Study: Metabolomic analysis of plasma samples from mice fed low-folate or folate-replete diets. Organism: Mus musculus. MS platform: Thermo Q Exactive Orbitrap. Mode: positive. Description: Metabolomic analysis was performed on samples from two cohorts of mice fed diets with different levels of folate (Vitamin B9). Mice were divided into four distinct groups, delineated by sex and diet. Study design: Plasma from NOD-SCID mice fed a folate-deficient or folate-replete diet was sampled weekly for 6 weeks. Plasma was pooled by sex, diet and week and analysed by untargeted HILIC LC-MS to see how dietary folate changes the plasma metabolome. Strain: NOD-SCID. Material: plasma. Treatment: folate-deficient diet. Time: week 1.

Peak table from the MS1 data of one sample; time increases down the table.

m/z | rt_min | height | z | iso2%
202.107 | 2.83 | 3.5e5 | - | -
131.070 | 2.83 | 2.2e5 | - | -
144.102 | 2.83 | 1.8e5 | - | -
127.039 | 2.83 | 1.8e5 | - | -
119.086 | 2.83 | 1.5e5 | - | -
139.087 | 2.83 | 1.3e5 | - | -
226.107 | 2.83 | 1.3e5 | - | -
767.576 | 2.83 | 1.3e5 | - | -
92.602 | 2.83 | 1.1e5 | - | -
225.110 | 2.83 | 1.0e5 | - | -
158.045 | 2.85 | 7.3e5 | - | -
245.095 | 2.85 | 6.3e5 | - | -
162.076 | 2.85 | 6.3e5 | - | -
181.097 | 2.85 | 3.8e5 | - | -
136.100 | 2.85 | 2.1e5 | - | -
173.117 | 2.85 | 1.3e5 | - | -
889.576 | 2.85 | 1.3e5 | - | -
190.097 | 2.85 | 1.1e5 | - | -
212.128 | 2.85 | 1.1e5 | - | -
73.076 | 2.85 | 1.0e5 | - | -
745.591 | 2.85 | 1.0e5 | - | -
127.086 | 2.85 | 9.2e4 | - | -
203.178 | 2.87 | 4.8e5 | - | -
276.196 | 2.87 | 4.3e5 | - | -
85.065 | 2.87 | 3.2e5 | - | -
212.106 | 2.87 | 2.9e5 | - | -
199.169 | 2.87 | 1.8e5 | - | -
83.049 | 2.87 | 1.7e5 | - | -
181.122 | 2.87 | 1.4e5 | - | -
212.015 | 2.87 | 1.3e5 | - | -
638.571 | 2.87 | 9.2e4 | - | -
102.091 | 2.89 | 9.4e5 | - | -
400.244 | 2.89 | 3.6e5 | - | -
123.117 | 2.89 | 2.0e5 | - | -
211.169 | 2.89 | 1.1e5 | - | -
237.149 | 2.89 | 1.0e5 | - | -
396.168 | 2.89 | 8.4e4 | - | -
202.257 | 2.91 | 5.3e5 | - | -
251.102 | 2.91 | 3.6e5 | - | -
208.155 | 2.91 | 2.6e5 | - | -
160.097 | 2.91 | 2.5e5 | - | -
202.213 | 2.91 | 1.7e5 | - | -
225.069 | 2.91 | 1.3e5 | - | -
92.639 | 2.91 | 1.3e5 | - | -
745.556 | 2.91 | 1.2e5 | - | -
198.112 | 2.91 | 9.2e4 | - | -
118.086 | 2.93 | 1.1e6 | - | -
217.107 | 2.93 | 8.5e5 | - | -
173.081 | 2.93 | 3.6e5 | - | -
175.087 | 2.93 | 3.2e5 | - | -
794.567 | 2.93 | 1.8e5 | - | -
240.142 | 2.93 | 1.5e5 | - | -
353.207 | 2.93 | 1.5e5 | - | -
92.844 | 2.93 | 1.4e5 | - | -
173.137 | 2.93 | 1.3e5 | - | -
151.112 | 2.93 | 1.1e5 | - | -
312.326 | 2.93 | 1.0e5 | - | -
157.170 | 2.95 | 3.3e5 | - | -
246.187 | 2.95 | 2.3e5 | - | -
212.177 | 2.95 | 1.8e5 | - | -
78.174 | 2.95 | 1.1e5 | - | -
747.607 | 2.95 | 9.5e4 | - | -
189.148 | 2.95 | 8.9e4 | - | -
402.212 | 2.97 | 6.1e5 | 1 | -
206.175 | 2.97 | 4.8e5 | - | -
123.050 | 2.97 | 3.1e5 | - | -
87.287 | 2.97 | 1.9e5 | - | -
796.523 | 2.97 | 1.4e5 | - | -
155.082 | 2.97 | 1.4e5 | - | -
636.555 | 2.97 | 1.0e5 | - | -
204.069 | 2.99 | 1.9e5 | - | -
92.713 | 2.99 | 7.2e4 | - | -
164.082 | 3.01 | 1.6e5 | - | -
105.033 | 3.01 | 1.1e5 | - | -
202.259 | 3.01 | 1.0e5 | - | -
124.052 | 3.03 | 7.1e5 | - | -
233.154 | 3.03 | 2.4e5 | - | -
80.049 | 3.03 | 2.2e5 | - | -
79.041 | 3.03 | 1.7e5 | - | -
180.066 | 3.03 | 1.7e5 | - | -
92.639 | 3.03 | 1.6e5 | - | -
92.601 | 3.03 | 1.4e5 | - | -
186.149 | 3.03 | 1.2e5 | - | -
143.082 | 3.03 | 1.2e5 | - | -
161.096 | 3.03 | 1.1e5 | - | -
146.060 | 3.03 | 1.0e5 | - | -
166.086 | 3.03 | 1.0e5 | - | -
203.128 | 3.03 | 8.3e4 | - | -
95.060 | 3.05 | 8.9e5 | - | -
235.119 | 3.05 | 7.3e5 | - | -
190.050 | 3.05 | 6.3e5 | - | -
127.050 | 3.05 | 6.0e5 | - | -
130.065 | 3.05 | 3.8e5 | - | -
314.180 | 3.05 | 1.5e5 | - | -
87.623 | 3.05 | 1.4e5 | - | -
170.081 | 3.05 | 1.4e5 | - | -
212.128 | 3.05 | 1.3e5 | - | -
109.076 | 3.05 | 1.3e5 | - | -
802.625 | 3.05 | 1.0e5 | - | -
208.191 | 3.05 | 9.8e4 | - | -
